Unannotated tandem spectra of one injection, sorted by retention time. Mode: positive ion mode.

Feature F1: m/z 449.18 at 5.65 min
107.0857 352
109.0649 382
123.0805 360
187.1121 364
211.1124 326
241.1227 322
311.1270 423
321.1493 342
325.1437 473
339.1599 504
353.1394 333
357.1713 386
367.1531 544
385.1634 782
403.1768 428
413.1577 658
431.1723 1000
447.3488 472

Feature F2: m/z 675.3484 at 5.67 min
109.0648 37
137.0586 32
176.1072 286
194.1790 39
206.1181 57
229.0912 36
601.3466 270
675.3539 1000

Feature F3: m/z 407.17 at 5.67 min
227.1069 138
241.1228 150
255.1380 174
269.1533 146
283.1329 191
297.1481 257
301.1431 153
315.1588 214
325.1437 249
329.1384 194
343.1547 432
343.1923 143
347.1508 139
361.1655 318
371.1465 264
371.1915 151
389.1585 480
407.1695 1000

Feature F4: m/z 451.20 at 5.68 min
109.0652 509
159.0809 418
161.0964 411
281.1172 433
281.1534 526
327.1590 608
341.1383 481
351.1589 414
359.1501 437
369.1714 758
387.1375 593
387.1849 723
397.1661 569
415.1777 773
433.1468 640
433.1967 659
447.3494 633
451.2036 1000

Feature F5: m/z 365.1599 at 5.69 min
171.1169 263
199.1118 266
241.1226 271
255.1381 368
257.1550 223
259.1333 292
273.1485 353
283.1331 318
287.1279 275
301.1431 663
301.1790 234
305.1387 255
319.1546 532
329.1384 458
329.1759 232
347.1494 776
347.1869 247
365.1599 1000

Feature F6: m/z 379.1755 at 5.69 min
199.1119 304
227.1429 304
241.1230 334
255.1381 359
269.1523 374
273.1469 304
287.1281 279
287.1601 304
297.1481 469
301.1433 375
315.1225 389
315.1588 745
333.1333 416
333.1700 439
343.1548 596
361.1274 455
361.1658 987
379.1759 1000

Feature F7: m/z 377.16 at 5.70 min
157.1015 125
225.1277 153
229.1230 131
243.1377 135
253.1233 163
267.1377 205
269.1537 146
271.1328 169
285.1484 209
295.1325 140
313.1429 348
313.1793 134
331.1541 295
341.1385 196
341.1758 136
359.1495 438
359.1880 128
377.1593 1000

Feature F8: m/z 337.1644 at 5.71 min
171.1167 325
185.1324 310
217.1224 326
227.1433 354
231.1023 355
231.1380 473
245.1175 348
245.1535 439
255.1383 359
259.1331 354
273.1125 365
273.1485 859
291.1229 406
291.1590 591
301.1431 594
319.1173 394
319.1543 975
337.1653 1000

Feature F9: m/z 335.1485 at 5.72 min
145.1011 169
157.1017 203
159.1170 198
171.1167 188
187.1119 176
215.1069 176
227.1433 175
229.1223 301
243.1383 346
245.1538 244
271.1331 461
271.1689 177
275.1287 183
289.1439 518
299.1281 269
317.1389 537
317.1757 255
335.1489 1000

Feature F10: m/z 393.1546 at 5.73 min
241.1228 146
255.1383 150
269.1175 153
269.1517 115
283.1331 197
287.1276 150
301.1434 172
311.1275 174
311.1640 165
315.1226 120
329.1382 296
329.1752 196
347.1493 195
357.1339 213
357.1712 183
375.1444 366
375.1828 208
393.1536 1000

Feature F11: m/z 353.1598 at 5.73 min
159.1172 280
173.0966 314
187.1119 283
201.1277 292
215.1066 316
229.1230 377
243.1384 569
247.1326 377
257.1169 311
261.1484 387
271.1330 543
275.1277 498
289.1432 889
293.1385 310
307.1537 668
317.1382 689
335.1491 1000
353.1594 793

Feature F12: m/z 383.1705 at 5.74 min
173.0960 468
191.1071 513
213.1283 400
219.1020 426
241.1230 411
245.1174 422
255.1385 419
259.1326 592
273.1487 607
283.1327 371
287.1275 409
301.1433 837
305.1382 426
319.1543 1000
329.1382 541
337.1649 434
347.1499 828
365.1612 880

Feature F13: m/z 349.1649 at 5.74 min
157.1015 231
197.1328 201
215.1069 197
225.1277 225
229.1224 242
243.1376 333
257.1167 219
257.1537 331
267.1374 203
271.1328 215
285.1483 602
303.1222 309
303.1589 526
313.0797 397
313.1429 415
331.1175 250
331.1546 679
349.1663 1000

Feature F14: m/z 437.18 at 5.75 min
119.0858 220
123.0806 231
173.0961 273
257.1190 202
285.1483 209
299.1278 218
309.1483 237
313.1436 239
327.1592 305
341.1377 221
355.1541 390
359.1481 211
373.1656 510
383.1461 218
391.1752 346
401.1582 316
419.1718 476
437.1862 1000

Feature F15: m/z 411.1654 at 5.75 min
123.0804 487
227.1075 627
241.1229 524
255.1388 550
283.1326 558
287.1276 620
301.1427 669
305.1378 495
315.1218 543
319.1547 493
329.1385 785
329.1748 612
333.1334 578
347.1490 971
347.1857 546
365.1596 594
375.1414 995
393.1520 1000

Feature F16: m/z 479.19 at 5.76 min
83.0494 210
95.0492 211
109.0647 215
147.0805 202
151.0755 189
159.0806 180
161.0964 186
211.1121 184
323.1276 187
341.1383 180
351.1593 225
369.1690 251
397.1596 318
415.1743 348
443.1660 333
447.3472 219
461.1768 365
479.1969 1000

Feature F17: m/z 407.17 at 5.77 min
211.1118 139
241.1225 154
255.1376 167
269.1543 188
283.1328 186
297.1483 243
301.1432 133
315.1587 226
325.1438 258
329.1385 181
343.1546 406
343.1925 156
347.1508 143
361.1655 255
371.1461 238
371.1913 205
389.1589 426
407.1695 1000

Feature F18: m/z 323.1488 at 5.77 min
157.1016 281
159.1171 291
171.1170 360
199.1125 291
203.1069 294
213.1276 307
217.1227 475
231.1381 461
241.1231 306
245.1172 343
259.1329 691
263.1282 321
277.1437 604
287.1277 474
287.1638 290
305.1382 833
305.1745 338
323.1493 1000

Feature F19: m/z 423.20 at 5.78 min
229.1224 526
271.1326 600
285.1485 500
299.1275 565
313.1430 601
317.1387 504
331.1543 502
341.1382 896
341.1757 664
345.1342 498
359.1483 994
359.1861 1000
363.1411 488
377.1570 772
387.1363 674
387.1869 750
405.1476 914
405.1935 706

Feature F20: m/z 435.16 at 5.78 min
135.0805 93
283.1311 94
297.1468 96
311.1255 110
311.1621 98
325.1412 137
343.1520 111
353.1364 128
353.1768 133
357.1716 97
371.1459 176
371.1895 184
389.1555 151
399.1851 162
403.1366 87
417.1447 211
417.1929 165
435.1606 1000

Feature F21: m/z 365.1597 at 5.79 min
157.1013 222
213.1276 262
241.1226 300
255.1379 329
257.1540 225
259.1326 308
273.1486 356
283.1329 316
287.1276 252
301.1431 583
301.1796 250
305.1389 240
319.1542 439
329.1385 462
329.1754 236
347.1498 659
347.1865 272
365.1594 1000

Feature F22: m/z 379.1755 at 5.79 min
213.1277 241
241.1230 278
255.1386 315
269.1536 356
273.1485 262
287.1282 264
287.1645 302
297.1483 433
301.1427 275
315.1229 301
315.1589 771
325.1437 240
333.1333 350
333.1701 430
343.1549 619
361.1269 382
361.1656 853
379.1762 1000

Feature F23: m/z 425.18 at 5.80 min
107.0856 436
119.0858 420
157.1013 491
189.0912 429
203.1073 465
241.1226 465
255.1382 483
257.1173 451
283.1323 505
287.1271 428
301.1423 451
315.1586 620
329.1381 605
343.1544 960
361.1649 871
371.1478 493
389.1591 939
407.1743 1000

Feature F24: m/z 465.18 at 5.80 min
107.0856 482
109.0649 380
119.0858 382
123.0806 413
151.0755 387
161.0961 423
163.0754 427
295.1313 365
355.1543 587
383.1432 645
383.1926 503
401.1529 803
401.1982 447
405.1552 389
429.1525 482
429.1940 473
447.1577 1000
447.3476 395

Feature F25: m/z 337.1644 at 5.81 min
159.1172 306
171.1171 321
185.1322 315
187.1118 298
213.1278 303
217.1224 316
227.1433 305
231.1377 367
245.1539 396
255.1383 345
259.1332 377
273.1486 777
291.1233 335
291.1595 607
301.1433 597
319.1173 357
319.1545 1000
337.1649 950

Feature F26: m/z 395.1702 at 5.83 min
173.0967 283
225.1278 288
229.1222 357
243.1373 291
267.1380 275
271.1331 432
285.1484 523
289.1436 311
299.1279 281
303.1594 305
313.1430 635
317.1388 378
331.1543 920
341.1382 290
349.1655 493
359.1491 685
377.1610 915
395.1697 1000

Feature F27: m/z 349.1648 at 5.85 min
171.1170 218
197.1326 191
229.1217 219
239.1432 195
243.1381 327
257.1173 199
257.1533 355
267.1382 205
271.1334 243
285.1128 189
285.1484 546
289.1439 223
303.1227 235
303.1591 539
313.1432 375
331.1176 261
331.1544 741
349.1653 1000

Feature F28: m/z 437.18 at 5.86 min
109.0649 219
135.0810 194
185.0964 216
253.1237 224
271.1336 194
285.1484 213
309.1488 235
313.1424 293
327.1588 295
341.1380 240
355.1542 409
359.1487 231
373.1651 462
383.1466 196
391.1781 218
401.1569 306
419.1687 546
437.1859 1000

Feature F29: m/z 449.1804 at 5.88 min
109.0648 125
123.0805 125
157.1013 132
325.1442 135
339.1592 147
343.1558 131
367.1527 188
367.1924 135
385.1635 238
385.2036 125
389.1604 123
395.1477 127
403.1777 157
413.1508 209
413.1981 148
431.1672 339
447.3464 183
449.1839 1000

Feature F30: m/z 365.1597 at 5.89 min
171.1166 218
213.1276 242
231.1377 220
241.1225 264
255.1382 384
257.1533 226
259.1328 314
273.1483 291
283.1324 418
287.1277 244
301.1428 725
301.1790 252
319.1540 450
329.1382 478
329.1745 296
347.1497 775
347.1862 258
365.1591 1000

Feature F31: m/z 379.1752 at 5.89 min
213.1268 332
215.1068 351
241.1225 320
255.1379 422
269.1532 454
273.1484 379
287.1275 399
287.1642 353
297.1479 568
315.1223 394
315.1584 945
325.1433 343
333.1323 427
333.1702 605
343.1541 730
361.1273 527
361.1651 959
379.1758 1000

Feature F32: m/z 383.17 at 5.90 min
171.1174 354
217.1223 382
231.1384 419
241.1227 333
245.1170 324
255.1386 515
259.1327 564
273.1483 529
283.1321 383
287.1276 395
291.1587 334
301.1428 847
305.1375 492
319.1537 1000
329.1378 356
337.1656 443
347.1492 796
365.1599 851

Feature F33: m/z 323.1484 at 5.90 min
157.1015 345
171.1167 317
199.1120 326
203.1069 336
213.1277 355
217.1227 537
231.1379 633
241.1227 336
245.1171 337
259.1329 837
259.1698 310
263.1266 319
277.1429 746
287.1276 527
287.1638 430
305.1380 961
305.1748 390
323.1483 1000

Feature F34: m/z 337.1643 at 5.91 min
157.1017 322
171.1172 316
185.1324 328
203.1066 303
213.1274 313
227.1429 308
231.1384 409
245.1171 330
245.1538 464
255.1382 372
259.1327 350
273.1125 320
273.1482 819
291.1588 565
301.1428 656
319.1171 347
319.1541 946
337.1643 1000

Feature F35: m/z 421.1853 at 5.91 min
211.1119 140
251.1438 145
269.1538 160
279.1372 148
297.1479 158
311.1270 156
311.1640 225
315.1583 187
329.1747 192
339.1590 238
357.1322 155
357.1696 395
375.1404 151
375.1845 236
385.1651 341
403.1364 142
403.1777 389
421.1870 1000

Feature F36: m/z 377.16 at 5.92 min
211.1122 112
225.1279 116
243.1381 144
253.1231 141
257.1543 124
267.1378 172
271.1329 149
285.1485 228
295.1324 143
313.1431 345
313.1794 117
317.1385 120
331.1542 282
341.1384 168
341.1756 126
359.1494 407
359.1877 168
377.1590 1000

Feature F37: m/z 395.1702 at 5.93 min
199.1117 281
225.1276 286
229.1225 297
243.1381 367
257.1537 360
267.1379 328
271.1327 505
285.1481 490
289.1433 284
303.1586 359
313.1427 670
317.1387 439
331.1540 847
341.1382 340
349.1660 453
359.1489 665
377.1599 910
395.1695 1000

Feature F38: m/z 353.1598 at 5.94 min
161.0964 314
173.0965 325
187.1117 390
201.1278 383
215.1077 291
229.1226 466
233.1173 302
243.1383 543
247.1323 375
261.1484 380
271.1328 610
275.1275 456
289.1433 1000
293.1387 317
307.1537 658
317.1378 585
335.1490 997
353.1573 830

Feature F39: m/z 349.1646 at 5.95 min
145.1014 169
157.1010 185
215.1069 170
225.1282 188
229.1219 206
243.1380 272
257.1534 284
267.1377 210
271.1328 188
285.1123 173
285.1483 539
289.1441 205
303.1223 199
303.1589 486
313.1430 338
331.1173 185
331.1541 667
349.1649 1000

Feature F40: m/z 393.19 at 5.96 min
171.1165 364
199.1112 335
227.1068 413
241.1229 440
255.1379 349
283.1326 446
287.1275 380
301.1431 418
311.1271 335
311.1637 446
329.1385 796
329.1747 547
347.1493 618
357.1341 431
357.1707 655
375.1434 810
375.1819 675
393.1925 1000

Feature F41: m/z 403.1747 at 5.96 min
107.0855 78
109.0649 68
133.1013 75
145.1014 63
169.1013 74
173.0966 69
237.1280 67
269.1529 67
293.1536 105
297.1475 83
311.1637 94
321.1485 70
339.1591 160
357.1707 145
367.1541 77
385.1254 63
385.1646 188
403.1754 1000

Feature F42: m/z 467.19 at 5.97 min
83.0493 545
95.0493 596
109.0651 719
135.0804 531
147.0806 542
189.0911 516
297.1484 540
339.1573 527
343.1530 497
357.1702 518
367.1541 546
385.1601 788
385.2023 494
389.1598 657
403.1772 799
413.1567 507
447.3472 609
449.1770 1000

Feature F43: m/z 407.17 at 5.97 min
171.1170 133
255.1385 156
269.1523 125
283.1324 164
297.1481 159
301.1430 130
315.1584 212
325.1433 185
325.1797 152
329.1385 122
343.1542 341
343.1912 141
361.1645 278
371.1467 266
371.1841 167
389.1569 354
389.1982 129
407.1692 1000

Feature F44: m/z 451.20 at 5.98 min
107.0856 520
109.0649 379
119.0858 390
121.0649 389
123.0807 381
161.0965 412
313.1429 402
327.1590 460
341.1754 429
351.1593 405
369.1723 650
373.1664 407
387.1841 644
397.1627 504
405.1957 419
415.1747 733
433.1915 1000
447.3473 430

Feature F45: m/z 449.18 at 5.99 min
105.0703 57
107.0859 66
133.1016 59
145.1018 61
279.1378 63
325.1449 77
339.1610 77
357.1716 69
367.1484 72
367.1919 59
371.1479 72
385.1637 107
403.1779 68
413.1539 85
431.1648 166
431.2159 73
447.3501 77
449.1820 1000

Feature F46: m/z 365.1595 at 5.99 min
157.1014 204
171.1173 211
199.1118 210
213.1277 224
241.1222 222
255.1380 302
259.1333 267
273.1483 371
283.1321 273
287.1275 232
301.1429 646
301.1791 230
319.1546 432
329.1381 354
329.1744 280
347.1492 643
347.1862 304
365.1589 1000

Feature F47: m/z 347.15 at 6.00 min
159.1169 111
171.1168 135
195.1164 103
199.1113 112
213.1278 119
227.1432 125
241.1222 180
255.1384 236
283.1328 204
283.1689 212
287.1293 115
301.1433 281
301.1799 177
311.1273 141
311.1643 141
329.1386 297
329.1758 240
347.1485 1000

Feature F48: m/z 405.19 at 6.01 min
209.1332 227
239.1429 234
267.1374 268
295.1352 258
295.1688 251
299.1631 236
313.1427 245
323.1645 332
327.1595 307
341.1383 296
341.1753 561
359.1471 404
359.1878 355
369.1280 225
369.1718 456
387.1363 533
387.1869 561
405.1922 1000

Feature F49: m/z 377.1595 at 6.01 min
157.1014 59
211.1121 60
225.1277 63
243.1386 62
253.1226 62
267.1380 78
271.1325 87
285.1482 95
295.1325 59
299.1281 66
313.1431 137
313.1798 59
331.1540 155
341.1387 81
341.1758 57
359.1494 176
359.1871 68
377.1582 1000

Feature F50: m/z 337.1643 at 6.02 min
107.0855 312
157.1014 298
185.1328 329
213.1273 353
227.1438 345
231.1020 335
231.1376 405
245.1169 300
245.1541 482
255.1382 373
259.1323 340
273.1484 820
291.1230 364
291.1591 664
301.1434 615
319.1177 309
319.1541 1000
337.1649 953

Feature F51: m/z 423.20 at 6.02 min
201.0906 484
243.1378 477
281.1534 527
295.1684 521
299.1272 637
313.1433 681
317.1382 575
341.1375 639
341.1753 847
359.1476 948
359.1865 817
369.1704 530
377.1568 766
387.1365 658
387.1859 801
391.1358 483
405.1459 1000
405.1941 622

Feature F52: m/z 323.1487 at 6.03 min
119.0857 309
133.1014 320
157.1014 324
171.1172 319
203.1075 332
213.1273 431
217.1228 497
231.1380 579
241.1225 359
245.1170 367
259.1332 893
259.1686 317
277.1436 679
287.1276 582
287.1639 322
305.1379 1000
305.1740 439
323.1501 970

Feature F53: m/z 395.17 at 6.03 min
157.1014 261
171.1167 286
229.1228 327
243.1387 339
257.1534 253
271.1326 413
285.1481 483
289.1429 339
299.1276 262
303.1588 393
313.1428 598
317.1385 469
331.1543 717
335.1490 261
349.1657 429
359.1489 671
377.1586 901
395.1696 1000

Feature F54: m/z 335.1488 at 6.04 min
157.1017 181
159.1171 211
201.1278 206
215.1068 179
225.1279 182
227.1432 185
229.1223 318
243.1380 323
257.1165 188
271.1327 415
271.1685 200
273.1482 209
289.1435 423
299.1276 253
299.1638 206
317.1383 542
317.1746 319
335.1482 1000

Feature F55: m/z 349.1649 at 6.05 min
157.1013 195
171.1168 206
173.0964 201
187.1120 200
197.1327 230
229.1227 229
239.1433 239
243.1381 316
257.1539 351
267.1382 225
271.1328 230
285.1484 644
289.1440 262
303.1590 624
313.1430 372
331.1169 217
331.1540 827
349.1653 1000

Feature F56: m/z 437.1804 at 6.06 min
135.0807 162
173.0959 148
255.1381 137
271.1327 134
285.1479 135
299.1278 139
313.1426 184
331.1543 173
355.1537 235
355.1917 142
359.1492 189
373.1628 233
377.1585 163
391.1752 225
401.1561 313
401.1989 163
419.1680 388
437.1829 1000

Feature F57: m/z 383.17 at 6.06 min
119.0857 403
173.0961 341
213.1267 348
217.1229 459
231.1380 389
241.1228 398
245.1177 424
255.1394 375
259.1324 576
273.1486 706
287.1277 452
301.1429 824
305.1380 488
319.1540 1000
329.1382 404
337.1645 473
347.1493 781
365.1597 844

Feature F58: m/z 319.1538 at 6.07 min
145.1013 175
157.1013 190
171.1170 174
173.0962 127
185.1324 204
213.1275 237
227.1434 215
241.1218 178
245.1542 167
255.1385 259
255.1742 139
259.1326 188
273.1486 420
283.1326 184
283.1687 171
301.1433 414
301.1795 196
319.1538 1000

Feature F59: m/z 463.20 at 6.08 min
95.0491 502
107.0855 481
109.0648 571
119.0854 493
145.1013 522
157.1017 504
173.0962 541
187.1118 509
201.0908 461
311.1281 474
353.1756 554
367.1544 597
381.1667 783
399.1801 1000
417.1959 773
427.1760 673
445.1871 931
447.3480 658

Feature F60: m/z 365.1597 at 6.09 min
157.1013 187
171.1169 206
173.0961 174
227.1429 193
241.1228 221
255.1382 285
259.1330 270
273.1487 265
283.1331 238
301.1432 496
301.1795 259
305.1378 186
319.1544 402
329.1383 390
329.1754 260
347.1497 540
347.1867 241
365.1591 1000

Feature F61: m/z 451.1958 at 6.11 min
95.0492 282
107.0857 294
119.0858 320
161.0965 286
173.0959 374
309.1474 287
313.1434 309
323.1645 319
327.1595 319
341.1751 301
369.1713 472
387.1844 517
397.1639 379
405.1931 281
415.1752 568
433.1910 662
447.3467 328
451.1990 1000

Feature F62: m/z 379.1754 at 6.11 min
185.1326 202
241.1230 210
255.1380 314
259.1328 214
269.1538 322
273.1484 276
287.1279 243
287.1641 279
297.1479 444
301.1431 264
315.1588 710
319.1546 198
333.1335 208
333.1702 377
343.1545 545
361.1271 247
361.1656 771
379.1754 1000

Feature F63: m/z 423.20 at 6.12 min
109.0650 621
123.0806 575
157.1010 584
171.1168 611
285.1481 520
299.1641 552
313.1431 700
317.1386 529
341.1380 508
341.1753 1000
359.1462 809
359.1876 968
369.1699 579
377.1570 811
387.1348 596
387.1852 883
405.1449 987
405.2004 913

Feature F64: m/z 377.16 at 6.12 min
129.0548 237
167.1432 165
239.1648 200
257.1174 115
267.1381 132
271.1329 157
285.1486 179
295.1329 128
299.1279 123
313.1430 333
313.1799 154
315.1579 143
331.1542 231
341.1384 166
341.1758 149
359.1490 410
359.1869 190
377.1586 1000

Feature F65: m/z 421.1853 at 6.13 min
109.0648 142
171.1167 130
199.1118 140
255.1374 130
269.1534 134
283.1323 152
297.1479 195
311.1634 173
315.1583 161
325.1436 170
329.1744 133
339.1597 248
343.1544 161
357.1702 376
375.1827 212
385.1648 307
403.1765 434
421.1859 1000

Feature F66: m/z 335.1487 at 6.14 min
157.1017 175
159.1167 190
187.1120 197
201.1270 162
211.1119 166
225.1282 165
229.1228 290
243.1385 313
271.1327 474
271.1686 241
275.1279 173
289.1434 479
289.1794 197
299.1276 250
299.1638 215
317.1382 554
317.1748 354
335.1483 1000

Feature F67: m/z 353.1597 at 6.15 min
119.0858 332
157.1017 322
159.1169 373
185.1329 338
187.1119 327
201.1282 348
229.1226 513
243.1378 568
247.1329 465
261.1485 413
271.1330 511
275.1280 515
289.1434 1000
293.1390 327
307.1531 617
317.1384 645
335.1490 880
353.1595 965

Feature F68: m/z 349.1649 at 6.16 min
157.1015 229
171.1171 209
187.1121 177
225.1283 196
229.1224 249
239.1436 219
243.1382 321
257.1536 286
267.1381 234
271.1331 230
285.1485 543
289.1437 226
303.1225 182
303.1589 510
313.1433 372
331.1173 180
331.1543 688
349.1649 1000

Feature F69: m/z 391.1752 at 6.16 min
149.0235 916
167.0343 110
225.1279 104
239.1422 119
267.1380 111
271.1675 98
281.1534 170
285.1487 126
299.1642 155
309.1483 144
313.1432 132
327.1595 308
331.1545 116
345.1709 227
355.1547 165
373.1229 145
373.1652 345
391.1748 1000

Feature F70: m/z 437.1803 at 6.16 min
83.0493 165
109.0648 159
133.1014 155
187.1119 165
267.1385 168
285.1479 171
313.1429 175
327.1596 275
355.1537 288
355.1917 191
359.1510 155
373.1651 245
383.1458 165
391.1760 209
401.1531 218
401.1970 152
419.1651 358
437.1825 1000

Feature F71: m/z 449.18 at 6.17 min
95.0495 103
107.0860 103
109.0654 99
173.0969 105
293.1545 98
297.1509 123
339.1622 143
343.1563 102
357.1727 109
385.1601 152
385.2036 114
403.1789 122
413.1613 128
413.2054 141
431.1632 235
431.2242 131
447.3457 129
449.1821 1000

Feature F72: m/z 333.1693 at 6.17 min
157.1015 251
171.1170 251
183.1171 195
199.1472 188
213.1279 191
227.1074 218
227.1432 254
241.1223 244
241.1585 217
269.1201 280
269.1527 387
273.1490 232
287.1284 282
287.1640 472
297.1477 246
315.1227 330
315.1590 608
333.1701 1000

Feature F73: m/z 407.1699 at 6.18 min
241.1228 147
255.1381 160
269.1531 152
297.1483 176
301.1431 152
315.1586 184
325.1436 214
325.1806 143
329.1388 139
343.1544 310
343.1914 179
347.1496 150
361.1651 276
371.1468 201
371.1893 154
389.1546 344
389.1977 199
407.1688 1000

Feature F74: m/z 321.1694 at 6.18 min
119.0858 244
157.1013 278
159.1169 255
171.1168 287
187.1119 246
201.1275 284
215.1075 295
215.1431 265
229.1221 352
243.1379 261
257.1176 292
257.1535 653
275.1278 407
275.1643 425
285.1485 481
303.1226 436
303.1590 910
321.1701 1000

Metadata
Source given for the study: environmental samples
Mass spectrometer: Q Exactive
Study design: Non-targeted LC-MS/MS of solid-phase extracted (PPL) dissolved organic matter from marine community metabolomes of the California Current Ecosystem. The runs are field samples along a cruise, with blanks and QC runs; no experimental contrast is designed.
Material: seawater dissolved organic matter
Latitude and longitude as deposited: 34.85 N, 121.45 W
Extract: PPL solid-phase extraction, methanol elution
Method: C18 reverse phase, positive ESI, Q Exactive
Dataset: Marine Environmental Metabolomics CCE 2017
